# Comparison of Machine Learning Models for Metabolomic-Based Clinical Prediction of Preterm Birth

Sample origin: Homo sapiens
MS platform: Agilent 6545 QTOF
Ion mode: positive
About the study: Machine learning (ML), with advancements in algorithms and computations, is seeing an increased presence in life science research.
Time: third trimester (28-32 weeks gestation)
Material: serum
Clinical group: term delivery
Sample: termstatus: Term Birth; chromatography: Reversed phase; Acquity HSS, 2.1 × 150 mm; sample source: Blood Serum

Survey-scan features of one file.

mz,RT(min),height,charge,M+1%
204.138,7.93,1.1e3,-,-
320.183,7.93,8.6e2,-,-
513.312,7.93,3.3e3,2,53
238.179,7.93,2.0e3,1,15
235.130,7.93,1.5e3,-,-
532.847,7.93,9.8e2,-,-
359.239,7.94,4.0e3,-,-
309.166,7.94,1.5e3,-,-
315.213,7.94,4.2e3,1,16
469.286,7.94,3.4e3,1,21
633.253,7.94,2.2e3,1,32
302.267,7.94,1.5e3,-,-
175.024,7.94,9.0e2,-,-
328.150,7.95,1.1e3,-,-
129.001,7.95,2.1e3,-,-
150.513,7.95,1.5e3,-,-
180.011,7.95,1.4e3,2,24
158.519,7.95,1.3e3,-,-
238.020,7.96,6.0e3,2,29
258.534,7.96,5.6e3,2,34
178.013,7.96,3.1e3,2,20
302.999,7.96,2.7e3,1,15
180.963,7.96,2.7e3,-,-
179.013,7.96,2.5e3,2,30
347.040,7.96,2.0e3,2,45
469.788,7.96,1.7e3,-,-
236.073,7.96,1.3e3,-,-
259.533,7.96,8.5e2,-,-
331.150,7.96,8.5e2,-,-
321.166,7.96,6.6e3,1,15
219.047,7.96,4.4e3,-,-
150.016,7.96,4.1e3,-,-
224.073,7.96,3.0e3,1,15
249.109,7.96,2.0e3,-,-
171.027,7.96,1.1e3,-,-
459.067,7.96,1.1e3,-,-
444.795,7.96,1.0e3,-,-
425.260,7.97,2.5e3,-,-
345.202,7.97,1.8e3,1,22
162.038,7.97,1.4e3,2,29
466.808,7.97,1.0e3,-,-
447.775,7.98,1.5e3,-,-
423.177,7.98,9.0e2,-,-
367.210,7.98,2.8e3,-,-
270.205,7.98,2.0e3,-,-
289.176,7.98,1.9e3,1,21
385.221,7.99,4.1e3,1,18
425.761,7.99,1.1e3,2,37
402.247,7.99,9.5e2,-,-
250.060,7.99,4.4e3,1,15
212.088,7.99,1.7e3,2,23
325.161,7.99,1.2e3,-,-
172.169,8.00,5.6e3,1,10
413.136,8.00,8.6e2,-,-
249.205,8.01,1.0e3,-,-
294.203,8.01,2.3e3,-,-
379.171,8.01,1.1e3,-,-
299.122,8.02,1.7e3,-,-
205.119,8.02,1.2e3,-,-
167.570,8.03,1.4e3,-,-
251.161,8.03,1.9e3,-,-
188.083,8.03,1.3e3,-,-
249.145,8.06,3.0e3,-,-
247.129,8.06,2.1e3,1,15
225.148,8.06,1.4e3,-,-
160.956,8.08,8.8e2,-,-
381.233,8.09,8.9e2,-,-
289.140,8.09,2.7e3,1,17
209.153,8.09,8.7e2,-,-
332.182,8.10,1.3e3,-,-
261.109,8.10,1.3e3,-,-
461.270,8.10,1.2e3,-,-
307.187,8.10,3.5e3,1,18
353.192,8.10,1.9e3,1,17
199.169,8.11,1.1e3,-,-
212.088,8.11,9.1e2,-,-
349.161,8.12,1.6e3,1,18
330.166,8.13,8.5e2,-,-
281.135,8.13,2.8e3,1,15
84.959,8.13,2.1e3,-,-
417.244,8.13,1.3e3,-,-
385.221,8.13,1.2e3,-,-
435.233,8.13,8.4e2,-,-
425.213,8.14,7.1e3,1,16
381.150,8.14,1.8e3,1,19
267.119,8.14,8.4e2,-,-
265.104,8.15,2.2e3,-,-
286.273,8.15,1.3e3,-,-
347.218,8.15,9.0e2,-,-
125.986,8.15,3.7e3,-,-
156.578,8.15,1.3e3,-,-
142.976,8.15,1.2e3,-,-
233.114,8.16,3.0e3,1,13
337.161,8.17,1.1e3,-,-
171.138,8.17,8.6e2,-,-
302.304,8.19,1.8e3,-,-
140.068,8.19,1.7e3,-,-
397.182,8.19,9.6e2,-,-
367.208,8.19,3.7e3,1,21
351.176,8.19,2.1e3,1,22
370.293,8.19,1.4e3,1,23
365.192,8.19,1.1e3,-,-
307.150,8.19,9.0e2,-,-
652.399,8.20,9.7e2,1,31
450.320,8.20,3.6e3,1,25
432.309,8.20,2.6e3,1,25
373.218,8.20,1.3e3,-,-
285.065,8.20,1.2e3,-,-
257.070,8.20,9.2e2,-,-
353.156,8.21,4.5e3,1,19
414.299,8.21,3.2e3,1,29
265.149,8.21,1.8e3,2,30
244.637,8.21,1.6e3,-,-
330.245,8.21,9.0e2,-,-
347.265,8.21,1.2e3,-,-
630.887,8.21,8.6e2,-,-
421.181,8.22,9.5e2,-,-
608.373,8.22,1.7e3,2,64
564.376,8.22,1.1e3,-,-
255.098,8.23,1.5e3,-,-
630.385,8.23,1.3e3,-,-
563.375,8.24,3.3e3,-,-
240.120,8.24,3.2e3,-,-
586.359,8.24,2.2e3,2,57
248.162,8.24,1.3e3,-,-
253.140,8.25,4.0e3,1,15
233.151,8.25,1.2e3,-,-
418.252,8.25,1.1e3,-,-
275.122,8.25,2.5e3,1,14
155.570,8.25,1.8e3,2,24
153.127,8.25,8.6e2,-,-
213.148,8.26,2.2e3,1,14
405.188,8.26,1.3e3,1,28
305.171,8.26,1.2e3,1,28
96.960,8.26,1.1e3,-,-
387.178,8.26,3.1e3,1,23
404.205,8.26,2.8e3,1,21
425.134,8.26,2.0e3,-,-
189.090,8.27,9.7e2,-,-
564.346,8.27,2.3e3,2,59
542.835,8.27,1.2e3,-,-
218.153,8.28,1.2e3,-,-
207.135,8.29,2.1e3,-,-
539.855,8.29,8.8e2,-,-
262.177,8.30,2.2e3,-,-
259.129,8.30,8.9e2,-,-
335.182,8.30,3.5e3,1,15
542.333,8.30,2.4e3,1,21
347.180,8.30,2.2e3,1,18
191.598,8.31,2.5e3,2,22
128.951,8.31,2.1e3,-,-
171.085,8.31,2.0e3,2,19
327.155,8.31,1.3e3,-,-
374.226,8.31,1.3e3,-,-
309.202,8.31,9.3e2,-,-
517.843,8.32,8.6e2,2,60
341.170,8.32,3.0e3,1,18
520.822,8.32,1.4e3,2,37
498.307,8.33,2.7e3,-,-
220.166,8.33,8.8e2,-,-
520.320,8.34,2.6e3,1,21
280.188,8.34,1.8e3,-,-
681.436,8.34,1.7e3,-,-
379.171,8.34,1.6e3,-,-
126.075,8.34,1.1e3,-,-
396.239,8.35,1.2e3,-,-
307.114,8.35,1.2e3,1,33
476.294,8.35,2.0e3,-,-
316.283,8.35,1.4e3,1,24
251.088,8.35,1.2e3,-,-
309.130,8.36,7.1e3,-,-
498.809,8.36,1.4e3,-,-
254.120,8.37,5.7e3,1,18
279.192,8.37,1.6e3,-,-
255.156,8.38,3.1e3,1,14
251.162,8.38,1.3e3,-,-
638.414,8.38,9.1e2,-,-
369.225,8.38,2.7e3,-,-
204.090,8.38,2.4e3,2,30
386.252,8.38,1.8e3,1,34
341.119,8.40,3.5e3,1,15
333.166,8.40,2.8e3,-,-
351.215,8.40,2.2e3,1,33
476.796,8.40,1.0e3,-,-
593.385,8.40,4.4e3,-,-
414.298,8.40,3.3e3,1,26
637.410,8.40,2.9e3,-,-
407.202,8.40,2.0e3,1,25
265.149,8.40,1.2e3,2,31
432.309,8.41,2.1e3,1,27
244.637,8.41,1.6e3,-,-
544.403,8.41,1.2e3,-,-
588.429,8.41,9.0e2,-,-
181.038,8.41,8.8e2,-,-
269.171,8.42,4.7e3,1,13
307.048,8.42,4.3e3,1,15
531.218,8.42,2.1e3,1,27
93.989,8.42,1.7e3,-,-
467.166,8.42,4.8e3,1,22
242.069,8.42,2.6e3,2,25
